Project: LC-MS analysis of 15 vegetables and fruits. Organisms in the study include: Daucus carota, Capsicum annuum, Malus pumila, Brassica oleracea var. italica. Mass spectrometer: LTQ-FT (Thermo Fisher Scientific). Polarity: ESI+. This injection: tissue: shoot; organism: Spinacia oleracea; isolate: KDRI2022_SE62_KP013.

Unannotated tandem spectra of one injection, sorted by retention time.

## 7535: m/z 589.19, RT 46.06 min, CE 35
559.05/100% | 323.08/48% | 311.06/38% | 541.08/23% | 441.15/21% | 523.15/21% | 570.16/11% | 401.19/11% | 505.12/10% | 347.02/9% | 341.09/9% | 335.15/9% | 571.18/9% | 291.16/6% | 325.16/6% | 442.06/5% | 377.12/5% | 229.09/4%

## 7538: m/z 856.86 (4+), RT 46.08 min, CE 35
1104.25/100% | 1108.92/25% | 1093.24/12% | 1071.30/11% | 1055.27/8% | 1066.72/7% | 828.39/5% | 1092.59/5% | 1098.56/4%

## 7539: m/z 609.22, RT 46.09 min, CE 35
219.13/100% | 591.28/78% | 590.53/53% | 466.95/45% | 573.10/27% | 203.01/24% | 431.08/23% | 549.45/17% | 305.34/17% | 433.29/17% | 565.11/14% | 342.08/14% | 361.18/13% | 592.79/13% | 555.27/12% | 599.83/12% | 370.82/11% | 577.34/10%

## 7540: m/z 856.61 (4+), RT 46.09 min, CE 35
1104.15/100% | 1108.74/24% | 1092.81/11% | 1071.01/11% | 1066.38/11% | 1055.21/9% | 828.31/4% | 1098.12/3% | 1093.55/3% | 1033.54/3%

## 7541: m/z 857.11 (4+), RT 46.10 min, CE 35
1104.12/100% | 1104.86/36% | 1108.81/27% | 1071.38/14% | 1092.95/9% | 1093.60/9% | 1109.55/8% | 1055.56/8% | 1066.37/7% | 828.56/6% | 1098.33/5% | 1067.05/4% | 821.50/4% | 1070.62/4% | 1094.68/4%

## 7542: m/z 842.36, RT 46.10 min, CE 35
810.25/100% | 679.19/7%

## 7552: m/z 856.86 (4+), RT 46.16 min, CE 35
1104.26/100% | 1109.04/23% | 1092.83/13% | 1103.58/8% | 1071.53/7% | 1108.31/7% | 1070.87/7% | 1093.61/6% | 1054.84/6% | 1067.03/5% | 1066.23/5% | 1055.74/5% | 828.42/5% | 1098.37/4% | 821.52/3%

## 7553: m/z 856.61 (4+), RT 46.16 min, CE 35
1104.10/100% | 1108.81/27% | 1055.11/11% | 1071.31/10% | 1066.35/9% | 1093.25/9% | 1092.59/9% | 828.33/5% | 1098.35/5% | 1070.70/3% | 821.41/3%

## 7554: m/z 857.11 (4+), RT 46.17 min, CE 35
1104.09/100% | 1104.79/50% | 1108.86/29% | 1092.82/15% | 1055.50/10% | 1093.71/10% | 1071.63/10% | 1066.89/8% | 1070.90/8% | 1066.15/8% | 1109.73/7% | 828.45/6% | 1054.79/5% | 1098.26/5% | 1033.43/3%

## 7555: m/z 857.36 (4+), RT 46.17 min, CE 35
1104.14/100% | 1104.92/43% | 1108.78/21% | 1093.06/16% | 1109.64/15% | 1071.15/11% | 1071.85/7% | 1066.88/7% | 1055.64/7% | 1054.89/6% | 828.48/6% | 1094.07/5% | 821.31/5% | 1066.19/4% | 1098.75/3%

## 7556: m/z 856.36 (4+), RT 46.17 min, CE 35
1103.96/100% | 1108.64/23% | 1070.95/14% | 1093.07/11% | 1055.12/11% | 1066.21/9% | 828.21/4% | 1033.24/4% | 1098.01/4% | 1092.43/3%

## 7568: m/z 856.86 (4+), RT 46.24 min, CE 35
1103.95/100% | 1104.56/73% | 1108.85/34% | 1055.18/16% | 1071.06/16% | 1092.80/14% | 1066.09/10% | 828.33/9% | 1066.95/7% | 1093.67/7% | 1071.70/5% | 819.99/5% | 1109.52/5% | 1098.67/4% | 1097.86/4% | 1094.88/3% | 1105.43/3%

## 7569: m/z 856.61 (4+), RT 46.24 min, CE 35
1104.08/100% | 1108.78/21% | 1092.86/11% | 1066.04/9% | 1071.32/8% | 1054.87/7% | 828.35/6% | 1055.49/5% | 1093.53/5% | 1098.26/4% | 1070.67/4% | 1033.42/4%

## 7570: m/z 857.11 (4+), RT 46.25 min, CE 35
1104.66/100% | 1103.96/87% | 1109.20/23% | 1108.60/18% | 1092.79/17% | 1093.62/16% | 1066.91/10% | 1066.17/10% | 1070.93/10% | 1055.49/9% | 1054.87/9% | 1071.55/9% | 1098.27/7% | 828.45/6% | 821.45/6% | 820.23/6% | 1109.90/4% | 1033.75/4%

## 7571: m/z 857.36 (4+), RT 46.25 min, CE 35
1104.13/100% | 1104.96/62% | 1109.35/29% | 1093.02/18% | 1108.56/16% | 1071.70/14% | 1066.47/11% | 1070.93/10% | 1055.57/9% | 828.51/9% | 1094.01/8% | 1098.70/6% | 1054.83/5% | 821.53/4% | 1067.36/4% | 1056.43/4% | 1033.33/3%

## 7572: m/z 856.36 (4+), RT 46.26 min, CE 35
1103.97/100% | 1108.60/24% | 1092.78/16% | 1070.98/13% | 1054.92/11% | 1066.28/9% | 1098.05/5% | 828.31/5%

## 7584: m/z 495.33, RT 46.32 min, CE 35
459.17/100% | 371.30/96% | 477.23/23% | 441.28/12% | 303.21/10% | 373.27/5% | 451.24/3%

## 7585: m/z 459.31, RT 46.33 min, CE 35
441.26/100% | 357.18/58% | 347.25/28% | 301.22/28% | 329.21/26% | 311.12/15% | 371.18/14% | 423.29/12% | 339.18/11% | 317.29/9% | 375.27/7% | 283.24/5% | 293.15/4% | 353.26/4% | 321.19/3%

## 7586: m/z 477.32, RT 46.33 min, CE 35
441.34/100% | 459.24/48% | 301.17/46% | 423.21/16% | 303.13/11% | 299.29/7% | 371.14/3% | 270.14/3%

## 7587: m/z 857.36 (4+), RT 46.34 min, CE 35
1104.44/100% | 1108.80/15% | 1071.31/10% | 1093.38/9% | 1109.74/8% | 1098.35/5% | 1055.71/5% | 1066.99/4% | 1092.65/4% | 1055.01/4% | 1066.05/3%

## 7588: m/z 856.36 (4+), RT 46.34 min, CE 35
1103.94/100% | 1108.62/23% | 1092.80/15% | 1070.95/13% | 1055.01/10% | 1066.31/10% | 1097.99/5% | 828.41/4%

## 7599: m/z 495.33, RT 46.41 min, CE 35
371.31/100% | 459.24/78% | 477.18/31% | 478.43/22% | 441.27/12% | 333.17/7% | 303.24/7% | 373.06/5% | 440.61/5% | 349.15/5% | 451.23/4% | 442.32/4% | 480.91/4% | 452.17/4% | 466.96/3% | 412.36/3% | 467.91/3%

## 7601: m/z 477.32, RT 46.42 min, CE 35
441.27/100% | 301.08/45% | 459.33/40% | 303.24/22% | 423.41/10% | 299.21/7% | 270.10/6% | 268.92/5% | 353.33/5% | 357.07/4% | 329.24/4% | 250.89/3%

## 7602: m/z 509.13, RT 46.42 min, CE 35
347.09/100%

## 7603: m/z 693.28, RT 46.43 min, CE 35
675.20/100% | 337.08/15% | 319.16/14% | 657.27/10% | 301.17/9% | 643.03/7% | 661.24/6%

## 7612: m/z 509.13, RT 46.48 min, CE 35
347.08/100%

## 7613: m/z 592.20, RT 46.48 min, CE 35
344.07/100% | 176.96/17%

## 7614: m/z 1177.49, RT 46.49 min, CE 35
1117.71/100% | 1126.07/97% | 958.45/80% | 1158.90/80% | 1110.18/66% | 588.25/65% | 1143.20/49% | 1000.47/48% | 871.64/43% | 747.79/33% | 940.23/32% | 753.06/30% | 980.40/29% | 1071.58/28% | 1001.74/27% | 957.63/25% | 1046.55/24% | 677.80/23%

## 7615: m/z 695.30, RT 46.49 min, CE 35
677.24/100% | 659.01/58% | 676.49/52% | 538.06/44% | 447.25/35% | 645.21/17% | 663.25/14% | 411.24/12% | 678.02/11% | 285.23/9% | 506.17/7% | 429.42/7% | 641.27/7% | 343.09/7% | 337.19/6% | 393.39/6% | 627.29/6% | 651.18/6%

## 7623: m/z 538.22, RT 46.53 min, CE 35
506.14/100% | 373.14/12% | 520.13/7% | 465.20/5% | 510.15/4% | 341.10/3%

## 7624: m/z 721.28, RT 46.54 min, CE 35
688.25/100% | 702.18/97% | 599.20/79% | 703.20/57% | 689.30/50% | 577.14/35% | 545.22/31% | 600.08/25% | 685.35/23% | 308.07/23% | 684.21/21% | 711.98/20% | 291.18/20% | 564.38/18% | 577.78/17% | 676.52/17% | 364.56/17% | 558.89/16%

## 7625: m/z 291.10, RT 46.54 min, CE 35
274.06/100% | 246.03/19% | 248.08/6% | 189.08/3%

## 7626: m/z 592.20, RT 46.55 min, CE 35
344.10/100% | 176.91/15%

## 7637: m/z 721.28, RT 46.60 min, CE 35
599.07/100% | 290.95/67% | 688.14/67% | 702.28/62% | 559.20/60% | 689.17/48% | 703.24/40% | 677.18/40% | 505.02/21% | 308.05/21% | 600.22/20% | 640.41/16% | 544.24/16% | 273.01/15% | 706.57/15% | 563.14/15% | 545.31/13% | 647.06/12%

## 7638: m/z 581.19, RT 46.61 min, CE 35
291.04/100% | 562.23/41% | 431.21/38% | 563.30/36% | 333.09/32% | 387.26/32% | 432.13/26% | 537.21/19% | 536.20/16% | 245.14/16% | 388.21/11% | 273.08/11% | 430.28/10% | 449.39/9% | 518.08/9% | 419.16/8% | 227.06/8% | 494.21/7%

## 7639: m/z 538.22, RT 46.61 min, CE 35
506.12/100% | 373.17/11% | 465.29/5% | 520.25/5% | 510.28/4%

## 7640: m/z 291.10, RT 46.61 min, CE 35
274.04/100% | 246.02/21% | 248.07/5% | 188.98/3%

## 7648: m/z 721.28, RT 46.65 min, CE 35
558.97/100% | 599.21/71% | 702.18/65% | 688.21/58% | 291.12/45% | 703.06/32% | 545.22/27% | 600.17/26% | 689.26/23% | 687.43/23% | 676.45/19% | 308.14/16% | 684.35/13% | 307.13/13% | 720.92/10% | 703.73/10% | 541.68/10% | 473.31/10%

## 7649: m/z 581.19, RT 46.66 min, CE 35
291.03/100% | 431.19/39% | 562.20/37% | 536.13/30% | 563.16/27% | 387.20/25% | 432.20/25% | 518.12/19% | 333.16/16% | 386.18/15% | 245.01/13% | 273.16/12% | 537.13/11% | 430.38/8% | 388.24/8% | 227.00/7% | 534.08/7% | 535.11/7%

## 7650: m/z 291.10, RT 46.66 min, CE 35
274.01/100% | 246.01/23% | 248.08/5% | 189.09/3%

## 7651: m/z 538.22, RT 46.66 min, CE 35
506.14/100% | 373.10/11% | 520.23/5% | 465.27/5% | 510.16/4% | 341.14/4%

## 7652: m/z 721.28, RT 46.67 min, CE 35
690.32/100% | 703.28/70% | 590.22/47% | 601.29/43% | 704.52/41% | 432.29/38% | 560.11/36% | 705.41/33% | 685.76/33% | 688.53/30% | 332.91/28% | 685.00/27% | 385.27/26% | 545.45/25% | 623.09/24% | 546.37/23% | 473.36/23% | 615.89/23%

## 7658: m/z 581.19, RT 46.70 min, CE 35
291.08/100% | 431.12/56% | 562.08/34% | 387.08/31% | 432.12/29% | 536.13/27% | 563.15/27% | 537.23/20% | 245.14/19% | 430.14/15% | 388.20/14% | 242.15/14% | 518.23/14% | 386.20/13% | 332.99/13% | 272.95/12% | 419.23/11% | 519.13/9%

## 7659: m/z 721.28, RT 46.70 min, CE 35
704.23/100% | 545.55/83% | 689.33/56% | 559.64/54% | 384.19/50% | 705.75/44% | 546.51/40% | 676.52/37% | 491.33/37% | 690.48/37% | 591.19/36% | 552.87/32% | 703.43/31% | 550.34/30% | 477.28/28% | 231.19/27% | 684.27/27% | 619.77/25%

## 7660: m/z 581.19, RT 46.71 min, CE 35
564.28/100% | 563.43/64% | 243.02/51% | 291.91/42% | 433.05/42% | 334.29/42% | 538.19/36% | 565.41/33% | 372.18/30% | 572.99/28% | 431.22/27% | 432.05/26% | 242.21/19% | 475.41/19% | 303.97/19% | 495.42/19% | 449.28/18% | 291.05/17%

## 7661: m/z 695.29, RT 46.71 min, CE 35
677.23/100% | 429.36/67% | 411.31/65% | 676.38/53% | 538.26/38% | 663.17/34% | 659.29/24% | 644.91/24% | 285.18/22% | 658.59/18% | 605.22/16% | 664.20/12% | 338.18/10% | 662.29/10% | 320.15/10% | 428.71/9% | 337.17/9% | 447.12/8%

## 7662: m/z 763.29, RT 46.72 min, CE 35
730.29/100% | 586.29/75% | 731.27/56% | 745.23/56% | 744.18/55% | 587.27/54% | 608.19/30% | 617.16/23% | 735.28/22% | 713.18/21% | 712.18/14% | 505.97/13% | 599.41/12% | 397.22/12% | 573.26/11% | 291.08/11% | 642.45/11% | 425.54/10%

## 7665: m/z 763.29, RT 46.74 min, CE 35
730.27/100% | 731.33/88% | 743.99/46% | 745.43/43% | 586.29/41% | 717.28/39% | 601.29/30% | 718.37/22% | 587.20/21% | 617.70/17% | 687.26/15% | 674.17/14% | 712.63/13% | 591.50/13% | 515.01/11% | 483.01/11% | 615.39/11% | 290.42/10%

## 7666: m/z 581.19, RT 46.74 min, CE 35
243.19/100% | 242.19/99% | 572.92/78% | 564.21/77% | 389.34/72% | 431.31/71% | 290.98/70% | 388.22/63% | 537.30/57% | 549.84/50% | 538.19/49% | 329.17/46% | 432.22/46% | 334.05/43% | 546.38/41% | 534.01/39% | 244.31/39% | 536.13/37%

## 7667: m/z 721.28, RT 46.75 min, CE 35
690.30/100% | 590.10/79% | 703.65/70% | 704.41/54% | 689.24/51% | 572.23/42% | 678.18/35% | 713.77/31% | 544.92/30% | 601.29/30% | 315.25/27% | 538.42/26% | 662.10/25% | 700.24/24% | 384.63/23% | 425.04/23% | 604.33/22% | 659.65/21%

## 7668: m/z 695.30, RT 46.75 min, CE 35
677.21/100% | 676.28/88% | 429.23/74% | 411.40/59% | 663.29/54% | 659.32/39% | 538.21/38% | 662.32/29% | 285.19/27% | 658.28/26% | 645.21/21% | 605.20/17% | 447.21/17% | 405.21/13% | 410.76/13% | 338.02/12% | 644.09/11% | 337.18/8%

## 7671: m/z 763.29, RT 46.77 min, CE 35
730.25/100% | 731.22/56% | 745.31/39% | 744.14/37% | 586.28/29% | 639.34/15% | 617.44/14% | 608.11/14% | 587.32/13% | 717.36/13% | 291.07/12% | 734.24/12% | 718.46/11% | 614.08/10% | 601.34/10% | 666.30/9% | 641.33/9% | 705.51/8%

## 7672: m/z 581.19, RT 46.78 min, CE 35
564.25/100% | 563.04/71% | 243.09/71% | 537.18/66% | 419.43/60% | 242.02/57% | 432.13/39% | 433.12/39% | 388.28/37% | 334.20/36% | 500.79/30% | 292.06/28% | 492.47/26% | 291.10/23% | 430.50/22% | 279.05/22% | 520.29/21% | 405.21/20%

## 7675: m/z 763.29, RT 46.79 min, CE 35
732.32/100% | 731.61/84% | 714.23/52% | 746.59/45% | 745.87/44% | 717.74/34% | 588.18/34% | 732.96/30% | 587.24/25% | 728.30/21% | 586.29/15% | 567.16/15% | 686.08/14% | 643.40/13% | 374.31/13% | 302.91/12% | 659.15/12% | 549.22/11%

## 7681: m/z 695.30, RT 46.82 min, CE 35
677.16/100% | 676.12/71% | 663.22/56% | 411.32/45% | 429.35/44% | 538.19/34% | 658.31/33% | 659.25/33% | 662.36/25% | 537.58/22% | 285.20/17% | 645.14/17% | 644.21/13% | 405.06/12% | 605.21/10% | 338.08/9% | 447.31/7% | 355.09/6%

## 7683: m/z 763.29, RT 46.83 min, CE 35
732.31/100% | 731.44/35% | 746.34/27% | 714.35/19% | 688.38/15% | 572.07/14% | 745.42/13% | 607.49/12% | 588.30/10% | 609.35/10% | 717.73/9% | 541.20/9% | 619.04/8% | 602.11/8% | 720.43/7% | 611.26/7% | 559.32/6% | 587.40/6%

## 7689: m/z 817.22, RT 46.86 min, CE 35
798.99/100% | 430.56/91% | 655.10/54% | 488.88/44% | 323.14/40% | 788.15/35% | 353.28/35% | 785.05/34% | 654.36/33% | 549.12/32% | 345.27/32% | 592.57/31% | 761.25/31% | 727.52/30% | 486.00/27% | 772.41/24% | 552.47/23% | 510.64/21%

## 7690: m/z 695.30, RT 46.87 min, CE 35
677.18/100% | 663.17/88% | 676.11/73% | 538.33/69% | 411.21/46% | 429.36/45% | 659.25/44% | 645.21/36% | 662.18/35% | 658.32/19% | 644.30/19% | 651.30/15% | 405.07/14% | 285.21/14% | 605.07/13% | 506.29/13% | 537.65/13% | 667.19/11%

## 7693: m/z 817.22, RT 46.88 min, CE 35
800.26/100% | 655.22/83% | 798.55/76% | 592.17/68% | 799.50/56% | 593.54/43% | 806.16/36% | 446.82/32% | 789.19/30% | 729.23/23% | 576.19/23% | 518.29/23% | 789.93/21% | 614.20/20% | 688.32/20% | 702.33/20% | 429.84/19% | 284.06/18%

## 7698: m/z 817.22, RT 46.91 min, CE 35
799.40/100% | 592.33/72% | 680.00/37% | 798.30/35% | 771.37/33% | 347.18/29% | 428.96/27% | 429.95/27% | 441.17/27% | 394.33/25% | 649.50/25% | 781.54/25% | 565.83/25% | 773.48/24% | 719.89/19% | 784.43/19% | 536.83/19% | 332.27/16%

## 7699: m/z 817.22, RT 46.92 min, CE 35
799.47/100% | 800.35/88% | 592.42/76% | 687.46/64% | 677.95/42% | 346.99/41% | 801.40/41% | 654.20/41% | 348.26/41% | 782.30/40% | 429.25/38% | 649.53/29% | 655.45/27% | 593.70/27% | 761.78/26% | 430.28/25% | 768.01/24% | 688.42/21%

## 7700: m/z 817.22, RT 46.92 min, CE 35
787.14/100% | 801.06/87% | 656.35/42% | 643.42/25% | 559.17/23% | 566.55/23% | 769.39/20% | 711.78/20% | 347.79/19% | 549.38/19% | 802.56/18% | 739.67/18% | 657.56/17% | 774.88/17% | 592.13/17% | 471.08/15% | 786.02/15% | 753.94/15%

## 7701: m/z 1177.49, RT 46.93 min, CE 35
1155.56/100% | 1014.72/64% | 584.44/39% | 1102.52/35% | 1083.79/33% | 1073.35/26% | 802.41/22% | 1177.66/19% | 1025.84/18% | 1099.10/17% | 1112.15/16% | 726.18/16% | 734.46/15% | 522.24/15% | 760.10/14% | 722.40/13% | 943.67/11% | 1000.34/11%

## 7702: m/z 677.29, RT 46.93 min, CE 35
522.20/100% | 520.24/42% | 645.17/26% | 659.13/13% | 641.19/7% | 538.14/6% | 514.31/6% | 490.20/6% | 627.12/3%

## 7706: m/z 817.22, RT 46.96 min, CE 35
799.49/100% | 649.50/30% | 774.57/29% | 592.46/23% | 346.98/19% | 437.00/18% | 655.09/17% | 483.29/13% | 398.42/12% | 767.48/12% | 520.29/10% | 638.09/10% | 321.06/10% | 771.33/9% | 785.37/8% | 784.38/6% | 680.32/6% | 283.06/6%

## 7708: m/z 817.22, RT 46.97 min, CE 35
347.12/100% | 309.08/41% | 332.08/16% | 348.15/12% | 799.30/10% | 800.26/8% | 508.99/5% | 310.06/5% | 491.42/4% | 471.07/4% | 389.13/4% | 738.64/4% | 592.17/3%

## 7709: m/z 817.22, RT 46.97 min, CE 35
349.06/100% | 801.43/98% | 787.20/84% | 656.61/54% | 775.51/52% | 800.57/34% | 809.88/34% | 347.20/30% | 657.66/29% | 593.40/28% | 539.25/28% | 727.52/26% | 660.01/24% | 679.04/22% | 680.33/21% | 310.08/21% | 643.56/20% | 309.18/20%

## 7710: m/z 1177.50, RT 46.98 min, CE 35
1126.92/100% | 1143.42/97% | 706.52/64% | 837.44/55% | 867.30/53% | 738.25/45% | 1115.20/41% | 694.20/35% | 475.12/28% | 1145.54/27% | 1040.57/26% | 1063.11/25% | 1099.69/22% | 1157.65/21% | 934.13/20% | 821.31/20% | 984.42/19% | 684.60/18%

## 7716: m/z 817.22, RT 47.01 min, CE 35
787.25/100% | 801.72/92% | 798.07/71% | 783.42/51% | 626.47/49% | 625.36/43% | 780.03/40% | 671.70/39% | 382.11/36% | 775.27/31% | 702.45/30% | 727.46/28% | 563.25/27% | 510.24/27% | 639.45/26% | 437.92/26% | 643.14/25% | 519.08/23%

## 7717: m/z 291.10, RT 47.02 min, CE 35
274.02/100% | 246.11/19% | 248.11/4%

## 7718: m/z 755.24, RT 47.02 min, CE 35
347.05/100% | 332.06/11% | 508.95/10% | 247.04/7% | 592.27/5% | 736.30/4% | 722.23/3% | 331.45/3%

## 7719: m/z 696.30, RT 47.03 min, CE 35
539.15/100% | 538.23/64% | 660.20/46% | 668.27/41% | 664.15/37% | 678.27/25% | 373.07/15% | 374.13/12% | 677.30/11% | 507.15/8% | 659.18/8% | 632.23/7% | 667.24/7% | 645.84/5% | 498.77/5% | 531.02/5% | 481.37/5% | 620.23/4%

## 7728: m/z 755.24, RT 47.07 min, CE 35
347.04/100% | 332.13/13% | 508.91/8% | 247.00/7% | 736.24/6% | 737.10/5% | 592.21/5% | 331.12/3% | 376.28/3% | 722.40/3%

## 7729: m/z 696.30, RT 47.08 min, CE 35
539.12/100% | 668.34/53% | 538.11/47% | 660.26/44% | 664.18/34% | 678.09/26% | 507.11/14% | 373.28/13% | 374.24/11% | 659.13/10% | 646.13/9% | 531.01/7% | 667.20/5% | 511.16/5% | 632.29/5% | 650.31/5% | 663.32/4% | 652.23/4%
